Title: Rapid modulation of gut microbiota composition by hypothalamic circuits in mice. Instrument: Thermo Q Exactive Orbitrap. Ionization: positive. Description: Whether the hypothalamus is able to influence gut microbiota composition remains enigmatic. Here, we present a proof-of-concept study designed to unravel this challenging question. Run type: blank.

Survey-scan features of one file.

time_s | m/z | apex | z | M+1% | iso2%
1239 | 129.1386 | 2.5e4 | - | - | -
1239 | 164.1069 | 2.2e4 | - | - | -
1239 | 126.0774 | 1.7e4 | - | - | -
1239 | 138.1026 | 1.4e4 | - | - | -
1239 | 147.9773 | 1.4e4 | - | - | -
1239 | 322.9016 | 1.4e4 | - | - | -
1239 | 153.0109 | 1.4e4 | - | - | -
1239 | 153.0910 | 1.2e4 | - | - | -
1239 | 117.1385 | 1.0e4 | - | - | -
1242 | 234.9999 | 2.8e4 | - | - | -
1242 | 268.9220 | 1.7e4 | - | - | -
1242 | 137.1073 | 1.1e4 | - | - | -
1245 | 151.0866 | 2.1e4 | - | - | -
1249 | 210.9637 | 9.9e4 | - | - | -
1249 | 207.9892 | 6.0e4 | - | - | -
1249 | 186.0186 | 5.4e4 | - | - | -
1249 | 237.9244 | 3.6e4 | - | - | -
1249 | 339.9034 | 2.8e4 | - | - | -
1249 | 244.0351 | 2.6e4 | - | - | -
1249 | 224.9711 | 2.3e4 | - | - | -
1249 | 81.5203 | 2.2e4 | - | - | -
1249 | 356.8934 | 2.0e4 | - | - | -
1249 | 108.0570 | 1.9e4 | - | - | -
1249 | 278.9508 | 1.8e4 | - | - | -
1249 | 330.9508 | 1.8e4 | - | - | -
1249 | 200.0343 | 1.5e4 | - | - | -
1249 | 123.0997 | 1.3e4 | - | - | -
1249 | 143.9968 | 1.2e4 | - | - | -
1249 | 357.9118 | 1.0e4 | - | - | -
1252 | 193.9737 | 2.7e5 | - | - | -
1252 | 184.0029 | 2.4e5 | - | - | -
1252 | 125.9859 | 1.9e5 | - | - | -
1252 | 83.0805 | 1.3e5 | - | - | -
1252 | 227.0337 | 9.3e4 | - | - | -
1252 | 151.0352 | 8.9e4 | - | - | -
1252 | 220.9344 | 7.0e4 | - | - | -
1252 | 251.9901 | 7.0e4 | - | - | -
1252 | 186.0073 | 6.6e4 | - | - | -
1252 | 222.0548 | 6.6e4 | - | - | -
1252 | 139.0178 | 6.5e4 | - | - | -
